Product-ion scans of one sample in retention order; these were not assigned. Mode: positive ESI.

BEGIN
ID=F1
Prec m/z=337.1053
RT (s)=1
84.9617:102
158.9281:223
176.9391:138
186.9245:118
194.9474:152
198.9969:218
204.9366:107
214.9178:322
222.9423:110
232.9275:340
233.9689:234
240.9548:107
250.9379:576
258.9626:999
268.9520:97
276.9727:247
294.9166:157
337.1048:500
END

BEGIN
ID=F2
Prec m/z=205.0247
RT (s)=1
81.9606:67
84.9610:999
98.9869:613
101.9858:35
102.9718:200
116.9967:335
120.9803:75
135.0085:272
138.9639:70
138.9911:39
140.9700:38
144.9915:356
153.0177:164
156.9737:99
163.0031:270
174.9852:302
181.0140:103
184.9677:103
END

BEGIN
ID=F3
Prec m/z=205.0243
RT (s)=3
84.9607:999
85.9647:41
98.9868:615
102.9707:209
116.9982:357
120.9810:88
135.0082:214
138.9624:51
140.9815:43
144.9916:226
153.0194:129
156.9759:63
163.0027:223
174.9854:282
181.0122:80
184.9697:123
197.0144:47
END

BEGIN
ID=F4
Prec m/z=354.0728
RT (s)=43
121.0282:108
179.0014:102
190.0163:186
197.0142:175
207.1099:73
208.0261:407
215.0220:174
226.0381:851
227.0406:99
234.0091:105
244.0492:931
245.0518:81
251.0366:74
252.0188:384
269.0440:92
270.0289:999
288.0382:289
312.0494:142
END

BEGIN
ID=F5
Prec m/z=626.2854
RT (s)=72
132.0461:46
286.1436:62
435.1983:58
446.8579:119
464.8774:53
540.2380:46
541.0178:65
559.0250:43
622.0291:62
623.0311:999
624.0350:175
626.2897:45
END

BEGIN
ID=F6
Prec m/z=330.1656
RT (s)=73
84.0466:106
84.9598:67
86.0973:160
105.0349:470
106.0484:75
110.0613:89
121.0287:58
149.0599:999
152.0704:120
163.0059:45
187.1108:52
197.1281:196
241.0725:52
242.0343:61
258.9369:58
268.9198:60
286.9315:87
304.9394:55
END

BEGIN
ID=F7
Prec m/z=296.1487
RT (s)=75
84.9611:67
85.0276:300
107.0489:238
120.0799:174
144.1041:83
158.9263:97
176.9386:67
198.9939:64
231.0147:65
233.9660:359
234.9529:95
240.9510:74
250.9360:90
258.9629:999
259.9594:144
260.9630:74
276.9727:250
296.1503:118
END

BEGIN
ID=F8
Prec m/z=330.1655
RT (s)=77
86.0986:114
105.0335:359
110.0591:114
146.0573:70
149.0599:999
150.0618:85
152.0687:72
187.9947:56
192.9136:66
196.0246:64
197.1269:99
244.0324:70
247.0513:92
261.0547:63
276.9515:88
286.9306:62
299.8927:61
304.9453:96
END

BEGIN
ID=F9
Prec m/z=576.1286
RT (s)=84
105.0337:164
180.0658:91
192.0326:185
210.0434:307
218.0125:159
228.0539:254
236.0225:416
254.0335:999
255.0363:112
272.0436:291
327.1014:219
345.1119:238
358.0609:53
371.0915:110
397.0709:377
398.0739:79
415.0811:850
416.0839:196
END

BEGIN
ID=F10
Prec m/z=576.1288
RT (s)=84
105.0339:140
180.0661:87
192.0334:169
210.0432:286
218.0118:127
228.0534:275
236.0228:410
254.0329:999
255.0366:102
272.0436:298
327.1019:221
345.1120:230
346.1149:48
371.0909:117
397.0709:356
398.0742:74
415.0807:854
416.0844:178
END

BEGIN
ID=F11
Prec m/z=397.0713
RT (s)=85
105.0341:176
144.0802:59
174.0224:186
192.0332:577
193.0363:43
210.0433:999
211.0461:85
218.0117:116
228.0539:755
229.0570:50
236.0229:340
254.0334:759
255.0354:77
272.0445:226
296.0539:116
337.1041:40
345.1124:40
367.0141:45
END

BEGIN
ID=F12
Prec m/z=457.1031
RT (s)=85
174.0231:118
192.0326:331
210.0439:509
211.0473:56
218.0110:177
228.0544:455
236.0220:420
237.0237:55
254.0337:999
255.0359:89
272.0426:252
296.0557:95
327.1019:139
345.1124:124
353.0807:49
371.0888:49
397.0693:118
415.0815:260
END

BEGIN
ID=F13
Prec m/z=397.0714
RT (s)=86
105.0341:154
174.0220:254
181.0193:38
192.0329:636
193.0377:59
210.0437:999
211.0463:92
217.0958:34
218.0128:163
228.0544:845
229.0575:47
236.0227:380
254.0338:854
255.0368:90
272.0443:242
296.0552:112
327.1035:54
345.1125:65
END

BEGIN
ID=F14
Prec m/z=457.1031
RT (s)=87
105.0344:53
174.0229:67
192.0332:317
210.0438:513
211.0478:49
218.0118:126
228.0544:455
236.0225:468
237.0253:49
254.0336:999
255.0365:114
272.0437:280
296.0558:84
327.1028:136
345.1133:113
397.0714:111
415.0835:271
416.0858:49
END

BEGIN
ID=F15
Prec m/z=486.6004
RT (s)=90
105.0342:999
106.0373:58
180.0653:264
210.0439:64
236.0215:66
254.0301:115
264.0225:53
295.1006:48
296.0561:56
308.1214:58
328.0040:42
367.0121:87
383.0830:70
435.0198:62
453.0315:327
454.0315:149
471.0393:549
472.0406:147
END

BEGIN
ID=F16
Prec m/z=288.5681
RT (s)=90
95.0505:52
105.0341:999
106.0370:82
162.0229:56
163.0079:53
174.0218:193
180.0329:96
180.0638:85
181.0175:50
192.0331:549
198.0431:49
210.0434:711
211.0468:93
224.0491:100
228.0542:582
236.0225:113
254.0332:268
272.0447:68
END

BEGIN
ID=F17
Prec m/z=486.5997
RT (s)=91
105.0338:999
106.0373:94
180.0652:245
254.0323:81
291.9820:30
296.0543:35
309.9943:49
339.0957:33
348.9992:42
367.0145:51
383.0830:53
427.0480:42
435.0177:39
452.9757:39
453.0285:370
454.0309:47
471.0391:426
472.0404:116
END

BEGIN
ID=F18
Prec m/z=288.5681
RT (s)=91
95.0501:65
105.0338:999
106.0369:86
162.0226:74
163.0068:49
174.0222:209
180.0337:87
180.0628:116
192.0326:454
199.0272:51
210.0433:799
211.0461:85
224.0492:58
228.0538:509
229.0583:50
236.0231:107
254.0339:199
272.0432:68
END

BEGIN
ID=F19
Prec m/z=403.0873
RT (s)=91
105.0335:210
163.0743:43
178.0166:28
196.0272:36
214.0364:58
223.0947:37
224.0293:999
225.0334:111
225.1092:32
228.0536:26
232.0478:55
240.0178:28
242.0406:30
254.0359:33
258.0257:51
295.1013:58
330.0891:33
383.0814:26
END

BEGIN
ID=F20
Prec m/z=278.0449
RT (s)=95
105.0353:104
162.0229:153
168.0798:125
174.0226:271
180.0333:154
181.0152:65
185.1077:306
192.0328:567
198.0437:73
210.0437:999
211.0457:133
228.0540:788
231.1132:251
234.9511:157
236.0224:106
245.0297:93
254.0336:263
272.0406:71
END

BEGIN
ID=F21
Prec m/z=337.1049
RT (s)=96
105.0355:99
174.0224:240
192.0329:587
208.0043:75
210.0433:909
211.0474:98
218.0116:154
228.0548:861
229.0573:95
236.0239:459
245.0296:128
254.0340:999
255.0368:81
258.9621:85
272.0446:295
291.0920:95
296.0560:160
337.1055:247
END

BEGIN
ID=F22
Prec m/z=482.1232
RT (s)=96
105.0332:111
116.0018:63
206.0491:150
210.0435:66
224.0574:70
236.0594:129
254.0343:74
259.0747:596
260.0630:118
276.0169:107
277.0862:999
278.0837:156
295.0991:202
296.1036:61
303.0660:107
312.0692:96
339.0922:153
383.0820:111
END

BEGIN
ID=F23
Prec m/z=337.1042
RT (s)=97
105.0329:107
174.0215:276
192.0333:523
210.0437:823
211.0478:84
218.0129:150
225.0307:60
228.0539:727
229.0570:68
236.0227:416
245.0332:106
254.0335:999
255.0380:108
258.9636:129
268.0753:98
272.0428:207
296.0554:113
337.1057:228
END

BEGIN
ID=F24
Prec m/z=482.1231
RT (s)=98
97.9922:58
142.0161:63
188.0376:58
206.0484:64
210.0417:78
218.0491:74
236.0586:101
259.0753:557
260.0636:134
276.0155:59
277.0854:999
278.0896:164
281.0712:61
295.0988:124
303.0674:96
312.0716:118
339.0877:60
383.0835:78
END

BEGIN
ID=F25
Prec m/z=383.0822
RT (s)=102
105.0341:40
118.0663:41
192.0356:29
196.0542:73
202.0469:999
203.0506:127
204.0523:31
210.0439:26
228.0570:26
254.0356:31
295.1017:844
296.1068:174
297.1035:32
300.0434:25
329.1342:30
339.0922:129
340.0968:45
341.0760:50
END

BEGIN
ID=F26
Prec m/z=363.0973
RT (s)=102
97.9920:180
105.0338:400
116.0023:158
134.0121:136
142.0173:204
160.0312:130
178.0369:121
192.0332:99
206.0495:144
210.0422:128
218.0485:226
224.0600:144
234.0200:135
236.0599:285
259.0756:624
260.0747:110
277.0851:999
278.0821:195
END

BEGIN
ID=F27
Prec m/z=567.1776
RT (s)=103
206.0499:45
236.0610:43
259.0760:477
260.0759:97
277.0859:999
278.0896:164
295.0947:64
303.0683:188
304.0751:44
312.0720:190
321.0792:123
337.1062:43
343.0544:45
344.1283:160
345.1256:69
479.1990:84
504.1033:87
567.1737:116
END

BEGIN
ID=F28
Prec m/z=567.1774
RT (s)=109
206.0507:33
259.0760:371
260.0743:58
277.0860:999
278.0873:145
281.0724:40
295.0981:60
303.0669:134
312.0709:191
313.0731:43
321.0742:70
344.1280:137
345.1287:32
435.1242:52
462.1683:37
479.1958:90
523.1833:47
567.1758:113
END

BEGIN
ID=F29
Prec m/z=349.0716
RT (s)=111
97.9920:487
116.0024:431
134.0112:253
152.0249:144
188.0395:206
200.0378:109
206.0492:347
218.0496:425
224.0602:120
236.0598:654
242.0529:102
259.0764:763
260.0590:328
261.1087:111
277.0858:999
278.0708:243
279.1198:134
287.0999:278
END

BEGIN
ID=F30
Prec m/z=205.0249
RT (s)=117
84.9602:999
91.0540:354
98.9878:586
102.9709:194
116.0015:66
116.9982:255
120.9819:71
124.0078:99
135.0079:263
142.0180:302
144.9932:188
156.9715:60
160.0298:243
163.0021:231
174.9843:190
181.0132:122
184.9679:61
203.0345:64
END

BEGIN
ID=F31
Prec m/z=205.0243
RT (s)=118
84.9602:999
91.0552:321
97.9904:58
98.9874:383
102.9701:174
116.9979:209
120.9806:70
124.0079:145
135.0078:176
138.9640:101
142.0163:191
144.9923:281
153.0187:128
156.9731:80
160.0290:121
163.0020:226
174.9838:226
181.0121:66
END

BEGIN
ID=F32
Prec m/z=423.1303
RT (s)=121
97.9915:69
115.9994:33
160.0266:48
180.9871:39
192.0356:38
206.0497:55
210.0452:37
218.0486:36
236.0596:63
248.0608:40
259.0758:455
260.0605:93
277.0860:999
278.0836:153
295.0975:64
321.0801:47
339.0854:66
365.1395:36
END

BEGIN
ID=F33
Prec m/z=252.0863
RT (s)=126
88.0416:69
91.0549:307
98.9875:74
105.0330:51
134.0452:92
145.0230:47
165.0242:43
174.9840:56
198.9303:103
216.9408:193
226.9652:44
234.9531:999
235.9510:142
236.9509:43
END

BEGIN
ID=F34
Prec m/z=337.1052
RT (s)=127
158.9284:93
162.0567:128
176.9369:147
194.9504:179
198.9976:220
204.9355:136
214.9186:208
217.0074:136
221.1285:136
232.9293:224
233.9674:197
240.9510:101
241.0203:100
250.9385:326
258.9620:999
276.9738:255
294.9184:130
337.1048:503
END

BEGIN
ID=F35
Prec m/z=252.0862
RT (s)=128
88.0409:57
91.0548:351
92.0587:43
134.0454:80
198.9304:222
216.9418:134
226.9726:48
230.9346:54
234.9519:999
235.9515:135
236.9502:41
END

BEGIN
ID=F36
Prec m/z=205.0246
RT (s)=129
84.9605:999
91.0526:43
98.9866:529
102.9706:247
116.9975:366
120.9809:41
135.0074:224
138.9642:60
144.9909:219
153.0191:101
156.9744:94
158.9923:49
163.0023:232
174.9862:241
181.0143:172
184.9692:72
END

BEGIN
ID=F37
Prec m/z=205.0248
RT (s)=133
84.9610:999
98.9871:560
102.9703:314
116.9969:482
120.9812:65
122.9692:41
135.0069:261
135.0923:63
138.9621:68
138.9909:45
144.9927:261
145.0306:48
153.0185:82
156.9755:61
163.0029:307
174.9856:302
181.0134:101
184.9694:50
END

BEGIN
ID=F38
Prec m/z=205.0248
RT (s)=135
84.9603:999
91.0529:41
98.9870:427
102.9710:208
116.9973:393
120.9801:88
135.0080:167
138.9639:51
144.9919:198
153.0195:97
156.9750:74
163.0029:159
174.9822:143
178.0508:35
181.0142:64
184.9691:85
197.0058:31
END

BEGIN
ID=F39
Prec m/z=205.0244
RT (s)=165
84.9600:999
98.9873:501
102.9703:167
109.0666:99
110.9760:86
116.0562:65
116.9989:227
120.0847:69
130.0643:124
135.0084:372
138.9649:107
144.9933:300
145.0325:112
153.0196:141
163.0015:236
174.9833:207
181.0140:110
184.9683:95
END

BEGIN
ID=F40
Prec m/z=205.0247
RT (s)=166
84.9606:999
85.0273:53
98.9872:550
102.9716:241
105.0724:55
116.9971:263
120.9801:113
130.0656:142
135.0063:240
138.9688:60
144.9912:282
149.0618:57
153.0177:135
156.9722:83
163.0027:144
174.9854:265
181.0126:80
184.9701:124
END

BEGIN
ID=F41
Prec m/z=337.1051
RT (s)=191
84.9584:109
158.9289:87
176.9392:115
181.0502:88
198.9961:177
215.0232:84
217.0091:99
232.9276:243
233.9660:205
240.9509:105
250.9400:295
258.9620:680
259.9592:77
260.9536:73
276.9760:161
294.9182:177
312.9299:129
337.1064:999
END

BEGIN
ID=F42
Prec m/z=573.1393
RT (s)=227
337.0748:328
346.0805:70
353.0464:93
355.0854:999
356.0885:136
373.0953:856
374.1009:154
383.0821:203
391.1072:88
397.0979:101
401.0891:81
415.1046:71
425.0930:204
426.0922:69
443.1033:123
453.0844:123
455.1030:72
513.1091:93
END

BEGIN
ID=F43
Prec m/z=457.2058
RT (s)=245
141.0205:46
149.0237:177
149.0965:200
227.0915:63
245.1091:116
265.1776:54
271.0821:83
276.1101:82
279.0754:132
279.1556:308
280.1596:54
281.1725:999
282.1745:123
283.1853:61
313.1327:51
335.0837:49
378.8699:46
457.2029:133
END

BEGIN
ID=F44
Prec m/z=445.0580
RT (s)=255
135.0457:101
135.0797:131
141.0183:61
160.1207:48
175.1457:68
177.1292:80
181.0852:999
195.1384:59
205.0112:103
237.1502:375
237.1827:157
271.1302:64
289.1301:62
301.1314:58
353.2508:80
365.0968:120
371.2577:56
END

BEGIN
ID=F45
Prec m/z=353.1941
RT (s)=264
79.0554:47
93.0692:60
95.0856:48
107.0856:46
109.1001:38
135.0441:54
135.1177:60
137.0249:43
151.0382:44
153.1263:112
159.1192:49
185.0619:73
186.0650:47
210.9226:42
285.1000:44
303.1129:36
305.0756:35
353.1936:999
END

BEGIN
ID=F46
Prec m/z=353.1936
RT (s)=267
85.0291:62
93.0724:53
97.0646:58
107.0868:69
109.1011:55
133.1030:79
135.0764:66
135.1167:147
153.1285:192
159.1178:61
259.1247:53
267.0955:55
267.1230:65
287.1192:57
303.1115:70
305.1262:53
329.1340:56
353.1947:999
END

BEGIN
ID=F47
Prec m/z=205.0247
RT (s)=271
84.9607:999
98.9874:660
102.9713:306
104.9605:54
105.0345:67
116.9986:275
123.0406:67
135.0084:274
144.9923:271
153.0206:66
156.9758:60
163.0014:255
174.9848:187
181.0154:117
END

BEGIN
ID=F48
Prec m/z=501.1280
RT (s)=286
209.1168:999
251.1282:421
263.0993:39
263.1302:45
281.1067:137
281.1397:115
299.0839:41
299.1188:200
299.1523:160
300.1174:49
323.1521:45
341.1627:45
343.1053:95
343.1791:67
367.1371:55
385.1138:44
409.1438:53
453.2634:45
END

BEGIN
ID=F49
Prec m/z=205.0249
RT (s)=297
84.9609:999
98.9875:423
102.9717:164
116.9974:331
120.9841:50
135.0079:235
144.9926:228
153.0167:83
163.0027:250
174.9877:71
181.0136:103
183.0171:52
END

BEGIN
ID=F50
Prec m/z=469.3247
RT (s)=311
131.0893:35
145.0996:42
149.0631:44
159.1196:42
161.1341:46
209.1311:36
213.1608:45
215.1793:45
245.1574:62
247.1729:41
261.1890:35
293.2111:34
337.2575:79
355.2628:999
356.2660:257
357.2684:47
373.2755:114
431.2789:58
END

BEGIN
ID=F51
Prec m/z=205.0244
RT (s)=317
84.9606:999
98.9871:493
102.9698:92
116.9974:282
120.9836:53
135.0072:138
138.9904:43
144.9926:143
153.0181:73
156.9736:68
163.0026:295
174.9854:63
181.0122:101
END

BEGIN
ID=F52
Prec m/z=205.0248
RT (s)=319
84.9604:999
98.9866:591
102.9705:190
116.9963:301
120.9798:51
135.0088:288
144.9932:272
153.0195:81
163.0014:209
174.9845:100
181.0137:149
END

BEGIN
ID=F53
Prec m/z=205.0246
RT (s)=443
84.9599:999
98.9875:405
102.9704:147
116.9971:241
135.0077:173
144.9915:179
163.0011:173
181.0136:52
END

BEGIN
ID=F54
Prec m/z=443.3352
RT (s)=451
389.1726:43
443.3331:999
END

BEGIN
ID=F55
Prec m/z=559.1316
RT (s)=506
240.9183:43
288.9193:40
308.9092:42
498.7945:50
559.1309:999
END

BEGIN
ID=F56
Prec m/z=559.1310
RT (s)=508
240.9178:45
288.9229:111
308.9065:54
330.8901:67
420.8328:50
450.8231:57
559.1310:999
END

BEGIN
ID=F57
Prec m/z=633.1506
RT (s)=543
90.9760:48
158.9659:80
226.9484:259
337.0380:27
337.1042:999
338.1064:150
430.8431:27
633.1493:554
END

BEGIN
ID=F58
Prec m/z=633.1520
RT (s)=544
90.9794:83
158.9654:184
226.9512:441
322.8698:49
337.0540:52
337.1053:999
338.1071:198
390.8537:67
633.1466:540
END

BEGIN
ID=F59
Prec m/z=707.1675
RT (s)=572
226.9499:128
337.1104:67
365.1357:120
390.8607:47
430.8459:54
458.8394:56
480.7879:52
480.8354:49
482.7825:56
644.0121:93
707.1705:999
END

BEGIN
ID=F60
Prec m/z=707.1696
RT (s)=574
226.9520:99
340.8759:46
365.1359:44
398.8751:36
412.8416:36
644.0118:36
707.1682:999
END

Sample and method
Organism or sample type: Homo sapiens
MS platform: impact
Study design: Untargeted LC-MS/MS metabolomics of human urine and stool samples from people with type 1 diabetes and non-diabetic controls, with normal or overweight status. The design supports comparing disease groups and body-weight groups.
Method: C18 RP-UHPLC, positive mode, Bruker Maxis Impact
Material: Urine
Clinical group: non-type 1 diabetes
Project: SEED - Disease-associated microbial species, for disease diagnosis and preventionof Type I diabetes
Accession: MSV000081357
